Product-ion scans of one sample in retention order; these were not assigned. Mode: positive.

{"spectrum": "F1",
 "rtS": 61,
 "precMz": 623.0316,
 "peakList": [[309.9554, 12], [415.9746, 32], [434.9677, 12], [455.9882, 21], [456.9513, 14], [475.9939, 22], [477.9850, 47], [540.0069, 96], [558.0147, 27], [623.0341, 100]]}

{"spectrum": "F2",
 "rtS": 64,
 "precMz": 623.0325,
 "peakList": [[393.9700, 21], [413.9765, 13], [415.9736, 12], [455.9885, 19], [475.9945, 24], [477.9895, 34], [540.0051, 100], [541.0095, 12], [558.0171, 34], [623.0325, 98]]}

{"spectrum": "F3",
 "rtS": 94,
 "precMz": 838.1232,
 "peakList": [[144.0831, 12], [216.0931, 6], [217.0982, 21], [420.1563, 5], [619.1401, 5], [621.9092, 8], [621.9675, 14], [622.0292, 100], [623.0292, 8], [644.0092, 37]]}

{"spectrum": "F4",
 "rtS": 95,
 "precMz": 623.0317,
 "peakList": [[331.9534, 12], [393.9699, 22], [413.9768, 14], [415.9728, 13], [455.9875, 18], [475.9937, 21], [477.9890, 37], [540.0064, 100], [558.0156, 30], [623.0324, 81]]}

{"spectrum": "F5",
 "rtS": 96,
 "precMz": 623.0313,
 "peakList": [[393.9711, 24], [413.9770, 16], [415.9721, 15], [455.9860, 22], [475.9929, 25], [477.9885, 41], [540.0060, 100], [541.0090, 12], [558.0167, 35], [623.0314, 90]]}

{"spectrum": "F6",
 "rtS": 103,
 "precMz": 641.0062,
 "peakList": [[311.8198, 6], [331.1513, 8], [506.8933, 5], [517.9833, 6], [520.0193, 6], [562.0065, 6], [601.9368, 5], [602.0215, 100], [603.0230, 11], [622.0250, 8]]}

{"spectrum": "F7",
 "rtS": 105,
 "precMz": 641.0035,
 "peakList": [[267.1487, 10], [290.0055, 12], [371.9718, 9], [518.0070, 14], [519.9863, 8], [562.0317, 11], [602.0218, 100], [603.0107, 13], [603.0502, 20], [631.5071, 9]]}

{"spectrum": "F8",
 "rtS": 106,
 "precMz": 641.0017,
 "peakList": [[104.0107, 7], [199.0797, 7], [203.0992, 8], [361.9643, 7], [477.9980, 10], [512.9047, 7], [602.0236, 100], [603.0292, 28], [622.0369, 12], [640.9997, 11]]}

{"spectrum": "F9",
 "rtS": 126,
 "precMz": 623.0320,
 "peakList": [[331.9542, 13], [393.9696, 26], [413.9765, 15], [415.9725, 16], [455.9873, 21], [475.9935, 25], [477.9894, 41], [540.0064, 100], [558.0172, 37], [623.0322, 89]]}

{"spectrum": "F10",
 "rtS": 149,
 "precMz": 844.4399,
 "peakList": [[225.1225, 12], [227.1045, 25], [275.1698, 13], [310.1410, 18], [328.1484, 23], [376.2209, 27], [456.2116, 24], [602.3140, 58], [603.3256, 20], [844.4393, 100]]}

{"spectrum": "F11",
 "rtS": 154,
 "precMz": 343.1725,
 "peakList": [[110.0704, 69], [116.0692, 68], [129.1033, 87], [159.0753, 100], [187.1071, 59], [195.0859, 91], [199.1814, 78], [212.1005, 59], [229.1544, 61], [254.1530, 89]]}

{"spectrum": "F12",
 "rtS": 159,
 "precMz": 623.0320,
 "peakList": [[331.9536, 13], [393.9693, 26], [413.9763, 15], [415.9722, 14], [455.9875, 20], [475.9937, 27], [477.9900, 40], [540.0069, 100], [558.0167, 34], [623.0313, 89]]}

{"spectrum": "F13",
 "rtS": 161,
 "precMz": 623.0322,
 "peakList": [[331.9530, 11], [393.9690, 20], [413.9765, 15], [415.9724, 12], [455.9874, 20], [475.9937, 22], [477.9880, 39], [540.0061, 94], [558.0155, 33], [623.0323, 100]]}

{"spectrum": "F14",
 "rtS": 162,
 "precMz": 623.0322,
 "peakList": [[331.9532, 13], [393.9694, 22], [413.9758, 14], [415.9715, 16], [455.9873, 18], [475.9922, 19], [477.9889, 41], [540.0054, 100], [558.0168, 30], [623.0322, 88]]}

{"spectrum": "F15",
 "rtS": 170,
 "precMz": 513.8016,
 "peakList": [[169.1323, 46], [171.1149, 60], [173.1274, 28], [215.1369, 31], [226.1555, 26], [229.1547, 40], [254.1495, 100], [255.1538, 27], [272.1612, 82], [325.2171, 38]]}

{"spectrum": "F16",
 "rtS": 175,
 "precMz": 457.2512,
 "peakList": [[110.0734, 21], [166.0847, 16], [185.0877, 16], [209.1320, 21], [229.1187, 20], [229.1547, 100], [247.1116, 29], [263.1384, 93], [264.1414, 25], [360.1910, 30]]}

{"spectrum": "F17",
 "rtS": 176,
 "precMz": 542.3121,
 "peakList": [[143.1190, 100], [169.1326, 22], [171.1131, 40], [197.1288, 20], [228.1354, 21], [240.1357, 26], [254.1483, 22], [297.1549, 25], [311.1717, 42], [410.2409, 30]]}

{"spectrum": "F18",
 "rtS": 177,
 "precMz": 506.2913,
 "peakList": [[120.0822, 19], [126.0569, 15], [195.1134, 44], [197.1284, 34], [199.1198, 14], [213.1247, 100], [214.1263, 15], [310.1754, 80], [311.1820, 26], [407.2274, 38]]}

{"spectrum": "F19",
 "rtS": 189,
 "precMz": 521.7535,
 "peakList": [[133.0589, 40], [203.0647, 24], [213.1233, 21], [220.0922, 41], [233.1275, 33], [256.1496, 23], [283.1401, 100], [284.1402, 24], [360.1905, 28], [368.2360, 24]]}

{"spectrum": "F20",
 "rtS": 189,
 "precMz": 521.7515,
 "peakList": [[133.0608, 54], [141.1041, 25], [159.0945, 31], [169.0992, 26], [203.0664, 33], [220.0911, 28], [263.1387, 30], [283.1407, 100], [284.1393, 56], [360.1924, 35]]}

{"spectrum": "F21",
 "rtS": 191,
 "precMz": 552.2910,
 "peakList": [[120.0818, 69], [169.0973, 32], [187.1073, 53], [204.1351, 58], [215.1028, 47], [235.1090, 39], [263.1052, 34], [319.1587, 92], [529.2988, 100], [530.3032, 38]]}

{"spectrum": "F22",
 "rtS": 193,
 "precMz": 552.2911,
 "peakList": [[120.0816, 44], [183.1533, 44], [187.1064, 48], [204.1363, 45], [215.1042, 41], [262.1194, 32], [263.1049, 20], [319.1606, 56], [326.1682, 24], [529.2958, 100]]}

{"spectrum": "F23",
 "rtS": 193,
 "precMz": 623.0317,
 "peakList": [[331.9543, 12], [393.9709, 21], [413.9774, 16], [415.9719, 14], [455.9866, 20], [475.9937, 26], [477.9892, 39], [540.0065, 100], [558.0164, 32], [623.0331, 84]]}

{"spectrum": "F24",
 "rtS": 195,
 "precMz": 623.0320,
 "peakList": [[331.9536, 13], [393.9710, 22], [413.9765, 19], [415.9710, 14], [455.9865, 20], [475.9926, 25], [477.9887, 40], [540.0064, 100], [558.0170, 33], [623.0328, 88]]}

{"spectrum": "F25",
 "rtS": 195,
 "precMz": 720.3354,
 "peakList": [[145.0606, 26], [193.0845, 32], [256.1452, 57], [284.1400, 70], [341.1632, 43], [428.1971, 19], [512.2069, 27], [533.2360, 100], [534.2392, 23], [646.3179, 22]]}

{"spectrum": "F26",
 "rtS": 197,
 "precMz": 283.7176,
 "peakList": [[96.0858, 6], [113.1104, 5], [114.0917, 100], [128.1092, 6], [156.0795, 5], [209.1639, 21], [226.1944, 8], [227.1744, 13], [228.1594, 14], [245.1852, 6]]}

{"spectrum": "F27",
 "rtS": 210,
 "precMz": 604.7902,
 "peakList": [[188.0671, 15], [205.0970, 17], [213.1144, 7], [256.1393, 6], [283.1388, 7], [302.1502, 100], [303.1522, 26], [440.2225, 9], [512.2122, 20], [513.2139, 7]]}

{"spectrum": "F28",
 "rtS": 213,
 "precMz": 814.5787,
 "peakList": [[229.1530, 1], [622.0319, 1], [713.9724, 1], [793.6092, 1], [814.5787, 100]]}

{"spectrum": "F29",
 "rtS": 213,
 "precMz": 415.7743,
 "peakList": [[156.0671, 8], [166.1485, 8], [225.1259, 8], [258.1560, 9], [283.1256, 9], [293.6862, 12], [301.1427, 10], [350.2332, 11], [407.2697, 10], [415.7729, 100]]}

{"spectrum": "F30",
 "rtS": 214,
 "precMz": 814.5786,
 "peakList": [[132.9913, 2], [240.1161, 3], [270.1868, 3], [289.1153, 2], [344.1828, 2], [401.1718, 3], [511.0320, 2], [614.8448, 2], [644.0134, 3], [814.5787, 100]]}

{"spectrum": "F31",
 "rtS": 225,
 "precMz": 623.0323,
 "peakList": [[331.9545, 14], [393.9699, 27], [413.9769, 15], [415.9723, 15], [455.9887, 19], [475.9929, 27], [477.9877, 40], [540.0059, 100], [558.0182, 36], [623.0314, 89]]}

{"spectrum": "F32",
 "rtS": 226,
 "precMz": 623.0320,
 "peakList": [[331.9540, 12], [393.9708, 22], [413.9767, 17], [415.9711, 13], [455.9865, 22], [475.9932, 24], [477.9895, 43], [540.0060, 100], [558.0162, 33], [623.0325, 88]]}

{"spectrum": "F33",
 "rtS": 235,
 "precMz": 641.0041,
 "peakList": [[195.1136, 8], [205.1004, 8], [209.9548, 8], [215.1344, 17], [271.1467, 9], [286.1711, 8], [582.0051, 13], [602.0204, 100], [603.0331, 14], [622.0609, 11]]}

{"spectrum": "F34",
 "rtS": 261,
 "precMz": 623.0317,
 "peakList": [[331.9530, 15], [393.9704, 25], [413.9761, 15], [415.9735, 16], [455.9876, 20], [475.9937, 24], [477.9902, 42], [540.0057, 100], [558.0178, 33], [623.0320, 86]]}

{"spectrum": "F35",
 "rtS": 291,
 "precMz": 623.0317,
 "peakList": [[331.9538, 13], [393.9720, 25], [413.9767, 17], [415.9719, 14], [455.9865, 22], [475.9938, 22], [477.9892, 41], [540.0063, 100], [558.0167, 33], [623.0330, 82]]}

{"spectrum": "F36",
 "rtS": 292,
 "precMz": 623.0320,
 "peakList": [[331.9535, 14], [393.9702, 25], [413.9760, 16], [415.9716, 17], [455.9869, 23], [475.9934, 24], [477.9875, 43], [540.0055, 100], [558.0179, 37], [623.0318, 89]]}

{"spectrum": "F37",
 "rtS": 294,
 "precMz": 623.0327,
 "peakList": [[331.9526, 14], [393.9690, 23], [413.9756, 18], [415.9706, 15], [455.9874, 20], [475.9938, 23], [477.9888, 39], [540.0050, 100], [558.0164, 37], [623.0314, 87]]}

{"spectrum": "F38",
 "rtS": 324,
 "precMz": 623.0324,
 "peakList": [[331.9526, 14], [393.9710, 23], [413.9761, 17], [415.9702, 13], [455.9882, 18], [475.9942, 23], [477.9881, 43], [540.0064, 100], [558.0168, 32], [623.0319, 95]]}

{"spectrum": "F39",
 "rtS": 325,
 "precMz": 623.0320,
 "peakList": [[331.9540, 12], [393.9688, 27], [413.9766, 18], [415.9720, 17], [455.9856, 23], [475.9940, 24], [477.9882, 39], [540.0059, 100], [558.0168, 34], [623.0317, 88]]}

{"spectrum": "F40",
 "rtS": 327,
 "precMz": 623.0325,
 "peakList": [[331.9533, 13], [393.9696, 25], [413.9759, 16], [415.9727, 15], [455.9855, 22], [475.9935, 24], [477.9893, 38], [540.0056, 100], [558.0176, 35], [623.0331, 84]]}

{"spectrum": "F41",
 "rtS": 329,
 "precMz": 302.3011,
 "peakList": [[102.0958, 10], [106.0899, 11], [116.0002, 4], [123.1117, 4], [184.0360, 6], [206.8547, 4], [256.1676, 4], [279.9460, 4], [284.2940, 16], [302.3056, 100]]}

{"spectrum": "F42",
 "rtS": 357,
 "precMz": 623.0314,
 "peakList": [[331.9525, 15], [393.9701, 22], [413.9760, 16], [415.9715, 15], [455.9870, 22], [475.9932, 24], [477.9905, 39], [540.0065, 100], [558.0172, 34], [623.0327, 86]]}

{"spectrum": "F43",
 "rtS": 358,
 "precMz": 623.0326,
 "peakList": [[331.9528, 13], [393.9695, 24], [413.9767, 16], [415.9728, 16], [455.9883, 21], [475.9939, 26], [477.9883, 41], [540.0059, 100], [558.0162, 29], [623.0327, 86]]}

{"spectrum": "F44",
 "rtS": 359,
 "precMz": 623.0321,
 "peakList": [[331.9526, 13], [393.9700, 25], [413.9759, 15], [415.9719, 14], [455.9871, 22], [475.9921, 24], [477.9904, 40], [540.0069, 100], [558.0172, 33], [623.0317, 88]]}

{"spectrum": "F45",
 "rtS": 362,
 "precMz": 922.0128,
 "peakList": [[113.9615, 5], [116.9239, 6], [137.0605, 6], [303.1078, 7], [370.9852, 5], [379.2456, 5], [481.8670, 6], [622.0404, 5], [677.9727, 5], [922.0137, 100]]}

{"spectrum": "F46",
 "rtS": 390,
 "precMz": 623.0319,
 "peakList": [[393.9696, 23], [413.9751, 13], [415.9705, 14], [455.9856, 19], [475.9928, 23], [477.9881, 38], [540.0059, 100], [541.0060, 14], [558.0162, 30], [623.0324, 89]]}

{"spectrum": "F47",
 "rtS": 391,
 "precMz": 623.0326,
 "peakList": [[393.9709, 24], [413.9755, 13], [415.9733, 17], [455.9872, 19], [475.9923, 26], [477.9892, 40], [540.0054, 100], [541.0083, 13], [558.0162, 31], [623.0324, 80]]}

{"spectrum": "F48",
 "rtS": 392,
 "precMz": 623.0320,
 "peakList": [[393.9702, 23], [413.9768, 14], [415.9713, 15], [455.9881, 20], [475.9941, 21], [477.9905, 41], [540.0053, 100], [541.0089, 12], [558.0170, 29], [623.0328, 84]]}

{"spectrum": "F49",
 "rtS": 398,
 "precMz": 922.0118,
 "peakList": [[123.1203, 4], [158.9083, 4], [181.0879, 4], [198.8751, 4], [217.0814, 4], [329.1385, 4], [405.7778, 4], [632.1721, 4], [919.1194, 3], [922.0147, 100]]}

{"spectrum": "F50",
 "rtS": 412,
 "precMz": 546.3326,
 "peakList": [[215.1363, 9], [263.0456, 17], [319.1078, 45], [320.1108, 22], [375.1252, 12], [375.1706, 100], [376.1736, 19], [431.2321, 28], [432.2318, 12], [487.2956, 13]]}

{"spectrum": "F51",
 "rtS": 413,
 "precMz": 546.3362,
 "peakList": [[263.0480, 9], [319.1095, 44], [320.1212, 7], [375.1708, 100], [376.1734, 9], [431.2406, 17], [432.2311, 7], [487.3096, 8], [488.3047, 8], [509.2758, 12]]}

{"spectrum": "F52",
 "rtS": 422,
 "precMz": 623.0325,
 "peakList": [[331.9556, 17], [393.9706, 25], [413.9768, 19], [415.9730, 17], [455.9860, 16], [475.9938, 28], [477.9875, 45], [540.0051, 100], [558.0171, 38], [623.0320, 83]]}

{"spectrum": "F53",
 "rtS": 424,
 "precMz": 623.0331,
 "peakList": [[393.9702, 24], [413.9781, 18], [415.9712, 13], [455.9854, 19], [475.9945, 25], [477.9890, 45], [540.0048, 100], [541.0108, 13], [558.0167, 33], [623.0331, 86]]}

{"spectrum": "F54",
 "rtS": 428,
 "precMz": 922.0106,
 "peakList": [[265.9410, 4], [293.2057, 4], [341.9375, 4], [395.9247, 3], [401.2219, 5], [471.0945, 3], [490.9198, 4], [622.0060, 4], [644.0197, 4], [922.0099, 100]]}

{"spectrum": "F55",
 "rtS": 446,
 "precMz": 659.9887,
 "peakList": [[107.0524, 15], [163.1121, 29], [219.1708, 12], [267.1219, 100], [268.1291, 22], [323.1861, 91], [324.1855, 23], [415.1742, 25], [416.1776, 21], [471.2336, 20]]}

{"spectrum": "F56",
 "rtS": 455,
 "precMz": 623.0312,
 "peakList": [[331.9549, 14], [393.9676, 28], [413.9762, 16], [415.9692, 14], [455.9870, 24], [475.9916, 22], [477.9903, 35], [540.0060, 100], [558.0157, 34], [623.0323, 79]]}

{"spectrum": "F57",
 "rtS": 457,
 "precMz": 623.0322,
 "peakList": [[331.9522, 16], [393.9702, 23], [413.9773, 20], [415.9716, 17], [455.9856, 24], [475.9934, 31], [477.9891, 42], [540.0062, 100], [558.0175, 39], [623.0314, 85]]}

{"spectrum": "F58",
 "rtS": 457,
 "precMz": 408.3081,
 "peakList": [[136.0741, 10], [150.0902, 26], [164.1048, 9], [171.0201, 7], [178.1259, 19], [206.1534, 25], [248.1610, 12], [250.1764, 100], [251.1756, 9], [266.1731, 22]]}

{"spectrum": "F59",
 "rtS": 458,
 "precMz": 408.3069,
 "peakList": [[122.0602, 15], [150.0865, 7], [164.0813, 7], [164.1094, 10], [178.1185, 20], [192.1239, 7], [206.1504, 16], [250.1788, 100], [266.1751, 31], [337.1376, 9]]}

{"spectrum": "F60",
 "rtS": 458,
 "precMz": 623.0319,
 "peakList": [[331.9525, 11], [393.9694, 24], [413.9739, 12], [415.9724, 12], [455.9847, 14], [475.9932, 21], [477.9886, 40], [540.0052, 100], [558.0165, 33], [623.0330, 86]]}

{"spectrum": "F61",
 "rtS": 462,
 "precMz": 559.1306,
 "peakList": [[167.0565, 4], [184.8907, 6], [223.0703, 8], [225.0414, 8], [225.0567, 9], [227.0386, 8], [284.0830, 4], [288.0104, 5], [301.0621, 6], [559.1295, 100]]}

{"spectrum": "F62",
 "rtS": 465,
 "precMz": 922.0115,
 "peakList": [[133.0000, 6], [190.9029, 6], [214.1430, 6], [216.9889, 5], [294.9607, 7], [398.2071, 5], [489.4003, 6], [551.4911, 6], [790.0012, 10], [922.0080, 100]]}

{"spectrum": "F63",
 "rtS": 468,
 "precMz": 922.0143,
 "peakList": [[198.1245, 6], [267.0367, 5], [297.1252, 6], [333.1216, 5], [391.7942, 5], [599.2245, 5], [644.0088, 5], [712.8057, 6], [846.6451, 6], [922.0105, 100]]}

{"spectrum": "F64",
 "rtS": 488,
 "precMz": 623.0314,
 "peakList": [[331.9540, 15], [393.9700, 23], [413.9768, 18], [415.9735, 14], [455.9880, 23], [475.9942, 25], [477.9886, 36], [540.0066, 100], [558.0178, 31], [623.0327, 83]]}

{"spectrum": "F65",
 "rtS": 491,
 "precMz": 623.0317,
 "peakList": [[331.9547, 15], [393.9696, 21], [413.9767, 16], [455.9872, 25], [475.9931, 21], [477.9886, 38], [540.0069, 100], [541.0120, 12], [558.0178, 31], [623.0321, 88]]}

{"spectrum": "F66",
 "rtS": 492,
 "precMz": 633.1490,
 "peakList": [[225.0667, 8], [285.0107, 13], [286.0030, 8], [287.0080, 11], [301.0603, 11], [356.0730, 10], [357.0687, 30], [359.0234, 12], [361.0381, 12], [633.1490, 100]]}

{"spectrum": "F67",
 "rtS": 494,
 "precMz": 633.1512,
 "peakList": [[223.0623, 17], [225.0407, 14], [227.0335, 12], [299.0688, 22], [300.0645, 14], [301.0596, 21], [305.0107, 15], [355.0743, 12], [357.0681, 23], [633.1452, 100]]}

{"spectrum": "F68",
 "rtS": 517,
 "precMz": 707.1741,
 "peakList": [[153.1340, 6], [189.0136, 6], [288.1325, 6], [300.0745, 11], [356.0702, 10], [357.0656, 8], [361.0181, 7], [373.0912, 6], [537.5107, 7], [707.1668, 100]]}

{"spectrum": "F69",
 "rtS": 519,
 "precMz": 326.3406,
 "peakList": [[102.0951, 18], [107.0922, 7], [116.1045, 4], [138.0756, 4], [144.1375, 5], [172.1194, 5], [201.0782, 5], [231.8633, 5], [323.0595, 5], [326.3419, 100]]}

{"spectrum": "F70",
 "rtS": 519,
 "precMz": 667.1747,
 "peakList": [[167.0535, 64], [168.0556, 24], [225.0443, 68], [239.0922, 44], [285.0074, 33], [299.0590, 53], [359.0264, 100], [360.0276, 25], [429.0872, 29], [622.0217, 28]]}

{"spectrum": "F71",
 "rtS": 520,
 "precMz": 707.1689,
 "peakList": [[223.0646, 10], [285.0101, 9], [287.0056, 7], [299.0586, 8], [301.0571, 12], [355.0626, 11], [356.0767, 8], [357.0685, 16], [361.0276, 11], [707.1687, 100]]}

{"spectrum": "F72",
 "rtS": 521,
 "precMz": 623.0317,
 "peakList": [[331.9547, 14], [393.9691, 25], [413.9757, 19], [415.9709, 20], [455.9879, 19], [475.9931, 29], [477.9890, 38], [540.0052, 100], [558.0176, 35], [623.0329, 81]]}

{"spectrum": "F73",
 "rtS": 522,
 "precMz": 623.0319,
 "peakList": [[331.9533, 15], [393.9714, 28], [413.9753, 17], [415.9734, 15], [455.9850, 17], [475.9945, 23], [477.9900, 37], [540.0059, 100], [558.0173, 41], [623.0326, 80]]}

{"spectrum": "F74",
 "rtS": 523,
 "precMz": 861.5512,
 "peakList": [[163.1128, 13], [415.1740, 96], [416.1786, 43], [471.2364, 100], [472.2420, 26], [527.2986, 92], [528.3115, 27], [563.2237, 35], [581.2307, 24], [675.3519, 17]]}

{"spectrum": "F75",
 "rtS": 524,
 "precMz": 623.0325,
 "peakList": [[331.9528, 14], [393.9699, 28], [413.9789, 13], [415.9731, 14], [455.9863, 20], [475.9930, 24], [477.9873, 41], [540.0059, 100], [558.0181, 35], [623.0323, 89]]}

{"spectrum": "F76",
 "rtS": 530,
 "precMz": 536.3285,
 "peakList": [[253.0429, 80], [254.0445, 7], [271.0536, 4], [282.2803, 15], [309.1040, 100], [310.1065, 20], [327.1173, 6], [365.1663, 88], [366.1697, 19], [421.2285, 6]]}

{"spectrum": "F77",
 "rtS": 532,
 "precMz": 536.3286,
 "peakList": [[177.0114, 6], [253.0426, 96], [254.0442, 12], [282.2795, 20], [309.1036, 100], [310.1068, 14], [327.1147, 9], [365.1659, 89], [366.1679, 20], [421.2302, 7]]}

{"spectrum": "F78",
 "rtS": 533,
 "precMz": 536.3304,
 "peakList": [[253.0412, 66], [254.0403, 6], [282.2794, 23], [283.2839, 10], [309.1031, 100], [310.1070, 17], [365.1682, 71], [366.1698, 14], [383.1696, 7], [421.2274, 10]]}

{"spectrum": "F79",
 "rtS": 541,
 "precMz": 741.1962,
 "peakList": [[167.0565, 48], [225.0432, 27], [239.0951, 34], [281.0513, 19], [299.0616, 100], [300.0612, 32], [344.9753, 15], [355.0701, 18], [359.0269, 51], [415.0354, 24]]}

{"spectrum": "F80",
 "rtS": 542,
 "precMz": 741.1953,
 "peakList": [[167.0544, 47], [225.0458, 31], [239.0962, 49], [281.0488, 16], [299.0604, 100], [300.0580, 19], [301.0598, 17], [344.9734, 19], [359.0268, 28], [415.0373, 20]]}

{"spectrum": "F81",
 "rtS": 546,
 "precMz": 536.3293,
 "peakList": [[202.0904, 9], [253.0425, 34], [281.2951, 24], [282.2781, 100], [283.2835, 16], [299.3080, 18], [309.1089, 22], [336.8054, 20], [365.1638, 21], [426.8019, 10]]}

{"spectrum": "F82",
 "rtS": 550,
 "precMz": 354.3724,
 "peakList": [[100.1107, 6], [102.0938, 15], [123.1222, 5], [164.1182, 6], [186.1899, 7], [205.0846, 5], [228.2346, 5], [265.1322, 6], [266.1435, 5], [354.3711, 100]]}

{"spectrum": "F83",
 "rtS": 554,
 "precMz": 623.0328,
 "peakList": [[393.9699, 26], [413.9772, 15], [415.9721, 15], [455.9884, 23], [475.9934, 23], [477.9890, 41], [540.0058, 100], [541.0093, 11], [558.0149, 33], [623.0338, 69]]}

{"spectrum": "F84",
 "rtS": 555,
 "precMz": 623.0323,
 "peakList": [[351.9603, 15], [393.9688, 30], [413.9763, 19], [415.9698, 18], [455.9885, 24], [475.9952, 25], [477.9879, 46], [540.0062, 100], [558.0147, 43], [623.0330, 89]]}

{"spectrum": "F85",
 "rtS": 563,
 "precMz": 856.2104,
 "peakList": [[223.0635, 11], [225.0617, 12], [300.0605, 16], [301.0563, 16], [355.0671, 21], [356.0696, 20], [357.0681, 31], [358.0676, 11], [360.0282, 11], [856.2064, 100]]}

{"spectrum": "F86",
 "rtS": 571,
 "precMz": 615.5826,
 "peakList": [[97.1035, 7], [218.0784, 7], [326.0156, 7], [337.1613, 7], [415.8423, 7], [437.1938, 7], [479.0027, 7], [531.4746, 7], [558.3311, 7], [615.5752, 100]]}

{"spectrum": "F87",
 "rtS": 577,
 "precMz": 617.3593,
 "peakList": [[183.0658, 7], [219.1726, 54], [220.1804, 9], [259.1703, 24], [336.1289, 6], [340.1150, 7], [477.9902, 6], [540.0066, 18], [615.4834, 7], [615.5793, 100]]}

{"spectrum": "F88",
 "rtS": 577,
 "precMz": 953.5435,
 "peakList": [[163.1116, 37], [205.1234, 31], [415.1770, 32], [563.2269, 100], [564.2309, 23], [619.2928, 71], [675.3480, 47], [676.3655, 22], [731.4097, 34], [732.4180, 27]]}

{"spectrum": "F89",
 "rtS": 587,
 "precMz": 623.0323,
 "peakList": [[331.9559, 13], [393.9731, 33], [413.9730, 15], [415.9750, 19], [455.9877, 31], [475.9935, 23], [477.9958, 39], [540.0061, 100], [558.0136, 37], [623.0311, 92]]}

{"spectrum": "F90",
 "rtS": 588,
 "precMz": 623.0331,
 "peakList": [[393.9703, 28], [413.9767, 15], [415.9720, 13], [455.9914, 28], [475.9975, 29], [477.9894, 43], [540.0054, 100], [541.0136, 13], [558.0157, 33], [623.0338, 86]]}

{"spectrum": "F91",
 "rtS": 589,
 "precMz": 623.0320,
 "peakList": [[331.9503, 27], [393.9709, 35], [413.9749, 20], [455.9920, 24], [475.9920, 30], [477.9895, 50], [540.0062, 97], [541.0097, 23], [558.0171, 52], [623.0330, 100]]}

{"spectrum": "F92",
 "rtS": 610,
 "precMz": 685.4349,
 "peakList": [[685.4348, 100]]}

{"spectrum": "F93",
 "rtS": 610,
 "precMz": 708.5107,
 "peakList": [[439.1999, 18], [495.2648, 93], [496.2697, 32], [551.3262, 100], [552.3304, 37], [607.3907, 80], [608.3946, 35], [609.3945, 9], [663.4519, 48], [664.4558, 21]]}

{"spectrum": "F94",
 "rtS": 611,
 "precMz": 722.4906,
 "peakList": [[439.2019, 8], [495.2649, 45], [496.2685, 14], [551.3273, 44], [552.3316, 17], [607.3900, 33], [608.3904, 13], [663.4544, 14], [664.4583, 6], [685.4344, 100]]}

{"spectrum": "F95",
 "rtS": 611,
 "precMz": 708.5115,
 "peakList": [[439.2022, 21], [495.2652, 100], [496.2688, 32], [551.3280, 93], [552.3312, 32], [553.3344, 8], [607.3896, 69], [608.3932, 28], [663.4527, 30], [664.4564, 15]]}

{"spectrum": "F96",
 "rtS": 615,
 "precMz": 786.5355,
 "peakList": [[123.0916, 10], [124.0878, 100], [125.0847, 22], [367.1720, 7], [495.2670, 12], [496.2682, 7], [551.3267, 7], [552.3058, 7], [663.4487, 7], [784.1888, 10]]}

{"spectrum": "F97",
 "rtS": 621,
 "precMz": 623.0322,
 "peakList": [[331.9595, 15], [393.9698, 32], [413.9787, 16], [415.9702, 30], [455.9861, 23], [475.9789, 19], [477.9875, 34], [540.0061, 100], [558.0175, 44], [623.0352, 97]]}

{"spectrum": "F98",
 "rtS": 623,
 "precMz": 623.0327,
 "peakList": [[351.9575, 12], [393.9702, 16], [413.9805, 12], [415.9816, 17], [455.9840, 41], [475.9963, 19], [477.9858, 30], [540.0009, 82], [558.0150, 32], [623.0331, 100]]}

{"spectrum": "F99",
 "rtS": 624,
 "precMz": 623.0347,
 "peakList": [[333.9531, 17], [351.9579, 20], [393.9680, 31], [455.9861, 25], [475.9883, 19], [477.9921, 30], [540.0034, 100], [558.0204, 29], [560.5079, 18], [623.0344, 63]]}

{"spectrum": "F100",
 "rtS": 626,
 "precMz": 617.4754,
 "peakList": [[125.0637, 6], [179.0697, 7], [265.1132, 5], [347.1918, 6], [540.0005, 7], [559.5195, 100], [560.5189, 67], [561.5200, 15], [615.5255, 10], [615.5769, 9]]}

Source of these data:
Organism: Bacillus subtilis
Acquired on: maXis
Study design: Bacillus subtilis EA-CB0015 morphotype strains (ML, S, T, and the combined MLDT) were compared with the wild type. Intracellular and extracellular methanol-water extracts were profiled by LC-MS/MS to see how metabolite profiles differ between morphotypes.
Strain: EA-CB0015
Genotype: morphotype ML
Study: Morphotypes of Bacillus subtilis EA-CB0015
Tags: Bacillus subtilis, Morphotype B. subtilis
